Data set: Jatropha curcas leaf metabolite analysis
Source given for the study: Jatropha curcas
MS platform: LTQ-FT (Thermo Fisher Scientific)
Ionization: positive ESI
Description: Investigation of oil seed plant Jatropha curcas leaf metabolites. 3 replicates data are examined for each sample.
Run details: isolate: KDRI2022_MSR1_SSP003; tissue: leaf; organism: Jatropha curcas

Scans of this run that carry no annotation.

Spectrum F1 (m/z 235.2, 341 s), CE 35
m/z|intensità
86.1|100.0

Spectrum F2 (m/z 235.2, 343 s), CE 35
m/z|intensità
86.1|100.0

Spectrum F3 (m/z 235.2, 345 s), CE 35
m/z|intensità
86.1|100.0

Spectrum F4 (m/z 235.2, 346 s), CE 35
m/z|intensità
86.1|100.0

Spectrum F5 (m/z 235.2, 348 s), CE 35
m/z|intensità
86.1|100.0

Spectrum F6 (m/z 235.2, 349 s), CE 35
m/z|intensità
86.1|100.0

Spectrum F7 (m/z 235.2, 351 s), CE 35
m/z|intensità
86.1|100.0

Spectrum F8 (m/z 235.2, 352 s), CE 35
m/z|intensità
86.1|100.0

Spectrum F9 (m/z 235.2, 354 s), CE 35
m/z|intensità
86.1|100.0

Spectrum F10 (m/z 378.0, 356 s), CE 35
m/z|intensità
310.0|100.0

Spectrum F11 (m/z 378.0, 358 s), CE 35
m/z|intensità
310.0|100.0

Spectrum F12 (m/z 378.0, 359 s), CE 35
m/z|intensità
310.0|100.0
